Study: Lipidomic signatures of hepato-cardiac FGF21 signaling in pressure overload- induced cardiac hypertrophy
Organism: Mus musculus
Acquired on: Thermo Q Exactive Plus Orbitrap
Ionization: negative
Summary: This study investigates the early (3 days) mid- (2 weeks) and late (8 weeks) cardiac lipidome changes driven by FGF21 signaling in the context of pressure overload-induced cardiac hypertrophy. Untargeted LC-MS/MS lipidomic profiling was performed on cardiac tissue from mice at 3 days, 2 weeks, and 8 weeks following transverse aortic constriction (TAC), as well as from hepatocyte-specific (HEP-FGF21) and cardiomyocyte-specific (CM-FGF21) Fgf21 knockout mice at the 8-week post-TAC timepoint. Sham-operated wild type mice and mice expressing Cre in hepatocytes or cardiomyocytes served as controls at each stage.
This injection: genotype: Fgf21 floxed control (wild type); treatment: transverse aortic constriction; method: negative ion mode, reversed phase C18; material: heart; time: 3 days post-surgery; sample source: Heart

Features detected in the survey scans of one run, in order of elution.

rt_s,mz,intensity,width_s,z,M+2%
498,1207.7699,9.8e4,10,1,-
498,154.9913,6.3e4,27,-,-
498,849.4587,1.1e5,14,-,-
498,268.9858,6.7e4,25,-,-
499,897.4597,1.9e5,10,1,-
499,752.5247,1.6e5,10,1,-
499,875.5666,1.2e5,13,1,-
499,222.9994,9.8e4,24,-,-
499,230.9881,7.9e4,14,-,-
500,762.5662,1.3e5,24,-,-
500,914.4561,1.1e5,12,-,-
500,234.9996,9.8e4,26,-,-
500,395.0154,7.5e4,22,-,-
500,321.0183,6.9e4,24,-,-
501,193.9257,3.0e5,74,-,-
501,342.8558,2.4e5,13,-,-
501,215.8453,1.1e5,10,-,-
501,339.0088,9.8e4,19,-,-
501,415.0217,9.7e4,18,-,-
501,204.9886,7.0e4,25,-,-
501,297.1628,6.9e4,75,-,-
501,639.0297,6.8e4,8,-,-
501,427.0213,6.5e4,23,-,-
501,459.0278,6.4e4,22,-,-
501,826.5622,1.4e5,17,-,-
501,152.9956,1.1e5,32,-,-
501,214.9930,9.9e4,82,-,-
501,176.9970,8.5e4,23,-,-
501,298.9963,7.7e4,24,-,-
501,429.0370,7.5e4,37,-,-
501,565.0123,7.1e4,25,-,-
501,194.9878,7.0e4,21,-,-
501,199.8502,6.9e4,7,-,-
501,217.0087,6.5e4,19,-,-
502,421.0124,7.8e4,34,-,-
502,205.0086,7.2e4,36,-,-
502,332.9987,6.8e4,32,-,-
502,276.9917,6.4e4,24,-,-
503,341.0043,1.2e5,22,-,-
503,162.9976,8.8e4,26,-,-
503,289.0119,8.6e4,31,-,-
503,403.0214,7.1e4,25,-,-
503,913.4542,1.7e5,12,-,-
503,187.9772,1.5e5,12,-,-
503,341.8580,1.3e5,14,-,-
503,202.9929,9.1e4,41,-,-
504,333.0187,1.0e5,21,-,-
504,180.9883,9.0e4,23,-,-
504,206.9879,8.9e4,26,-,-
504,397.0310,8.4e4,21,-,-
504,262.9952,8.2e4,19,-,-
504,245.0041,7.5e4,5,-,-
504,593.0438,7.4e4,32,-,-
504,780.5682,6.7e4,5,-,-
504,451.0029,6.3e4,23,-,-
505,277.0108,7.2e4,21,-,-
505,597.0190,6.8e4,18,-,-
505,195.0065,6.4e4,25,-,-
506,200.1185,9.6e4,24,-,-
506,221.0037,6.6e4,17,-,-
506,493.0498,6.5e4,16,-,-
506,351.0091,1.1e5,27,-,-
506,485.0248,7.8e4,79,-,-
506,445.0121,6.6e4,23,-,-
507,373.0110,1.4e5,19,-,-
507,212.9973,9.7e4,15,-,-
507,356.9995,8.7e4,26,-,-
507,365.0248,8.2e4,33,-,-
507,187.1060,6.6e4,29,-,-
507,467.0144,6.6e4,25,-,-
507,913.5816,2.0e5,10,-,-
507,355.0203,1.6e5,22,-,-
507,368.9996,1.0e5,19,-,-
507,255.0262,7.6e4,21,-,-
507,340.8602,7.5e4,11,-,-
507,307.0024,7.4e4,27,-,-
507,874.5972,6.9e4,4,-,-
508,1026.5234,1.8e5,22,-,-
508,842.5920,1.6e5,8,1,-
508,323.0139,1.5e5,22,-,-
508,437.0234,1.1e5,25,-,-
508,417.0174,8.5e4,22,-,-
509,1027.5228,3.2e5,23,1,-
509,369.0359,9.0e4,20,-,-
509,182.9864,7.9e4,25,-,-
509,483.0456,6.5e4,22,-,-
509,914.5869,1.3e5,8,-,-
509,467.0342,7.5e4,36,-,-
509,747.0488,7.0e4,4,-,-
509,517.0315,6.9e4,33,-,-
509,230.9880,6.7e4,7,-,-
509,435.0082,6.6e4,18,-,-
509,543.0285,6.3e4,4,-,-
510,864.6134,2.4e5,8,1,-
510,946.5808,1.7e5,18,-,-
510,533.0426,8.6e4,25,-,-
510,481.0133,8.3e4,37,-,-
510,248.9991,7.5e4,26,-,-
510,317.0071,7.2e4,6,-,-
510,358.9958,6.9e4,26,-,-
510,169.0858,6.6e4,12,-,-
510,379.0207,6.3e4,22,-,-
511,693.0381,8.6e4,20,-,-
511,477.0182,7.2e4,18,-,-
511,473.0051,6.9e4,29,-,-
511,778.5411,6.9e4,10,-,-
511,295.0015,6.9e4,35,-,-
511,655.0414,6.6e4,21,-,-
511,393.0199,6.6e4,7,-,-
511,194.9234,6.4e4,33,-,-
511,178.9766,1.1e5,16,-,-
511,501.0365,7.3e4,27,-,-
512,992.5695,3.2e5,18,1,-
512,672.4985,1.6e5,15,1,-
513,870.4474,2.3e5,8,-,-
513,790.5890,1.2e5,7,-,-
513,527.0151,8.3e4,26,-,-
513,777.5546,7.5e4,8,-,-
514,868.5650,3.1e5,13,-,-
514,204.9395,1.2e5,22,-,-
514,547.0217,1.1e5,12,-,-
514,597.0557,7.8e4,31,-,-
515,862.5627,1.1e5,10,-,-
515,509.0245,8.1e4,37,-,-
515,255.0063,7.7e4,30,-,-
515,228.9923,7.5e4,14,-,-
515,413.0259,6.8e4,15,-,-
515,883.6051,1.8e5,12,-,-
515,206.9417,9.3e4,8,-,-
515,399.0268,6.4e4,10,-,-
516,871.4468,3.0e5,13,-,-
516,895.5821,1.6e5,12,1,-
516,932.5438,1.3e5,11,-,-
516,206.9719,1.2e5,13,-,-
516,449.0240,1.0e5,32,-,-
516,715.5654,1.0e5,9,-,-
516,164.8943,8.3e4,30,-,-
516,475.0222,6.8e4,17,-,-
516,461.0435,6.5e4,10,-,-
516,816.5557,1.4e5,8,1,-
516,301.0119,1.0e5,12,-,-
516,158.8918,9.0e4,21,-,-
516,248.9990,8.3e4,42,-,-
516,693.0377,7.8e4,16,-,-
516,336.9934,7.2e4,15,-,-
516,268.9856,6.4e4,9,-,-
517,820.5579,1.1e5,5,-,-
517,201.9400,1.0e5,19,-,-
517,947.5814,9.4e4,14,-,-
517,581.0241,7.2e4,8,-,-
517,671.0360,6.3e4,14,-,-
518,869.5685,1.8e5,12,-,-
518,607.0594,1.0e5,13,-,-
518,617.0630,8.7e4,10,-,-
518,263.0150,8.5e4,9,-,-
518,523.0218,8.1e4,4,-,-
518,525.0557,6.3e4,4,-,-
518,601.0306,9.3e4,17,-,-
518,537.0183,8.2e4,61,-,-
519,862.5984,1.3e5,8,-,-
519,567.0282,6.4e4,3,-,-
520,383.0155,1.2e5,55,-,-
520,519.0270,9.1e4,26,-,-
520,405.0175,1.2e5,11,-,-
520,543.0468,9.9e4,45,-,-
520,819.5529,9.0e4,5,-,-
520,657.0568,7.4e4,39,-,-
520,274.9960,7.1e4,34,-,-
520,639.0288,7.0e4,28,-,-
520,891.4669,6.5e4,5,-,-
521,152.9956,1.1e5,7,-,-
521,453.0183,8.5e4,45,-,-
521,413.0258,8.1e4,23,-,-
521,697.0509,8.1e4,6,-,-
521,625.0500,8.0e4,36,-,-
521,381.0200,7.6e4,14,-,-
521,267.0098,6.5e4,6,-,-
522,793.5495,1.5e5,8,-,-
522,718.5247,1.3e5,8,-,-
522,239.0144,8.0e4,27,-,-
522,569.0244,7.4e4,42,-,-
522,231.0046,7.1e4,8,-,-
522,587.0151,7.0e4,6,-,-
522,353.0049,6.9e4,10,-,-
522,890.4658,8.9e4,9,-,-
522,403.0218,8.0e4,45,-,-
522,307.0023,7.8e4,11,-,-
522,497.0607,7.5e4,4,-,-
522,826.5613,7.5e4,16,-,-
522,577.0318,6.7e4,7,-,-
523,188.9971,1.3e5,68,-,-
523,230.9880,8.3e4,8,-,-
523,321.0181,7.2e4,40,-,-
523,355.0024,7.1e4,15,-,-
524,495.0287,8.0e4,14,-,-
524,899.4626,7.5e4,10,-,-
524,1029.5261,7.4e4,9,-,-
524,860.4546,7.2e4,7,-,-
524,595.0229,7.2e4,40,-,-
524,559.0412,6.4e4,18,-,-
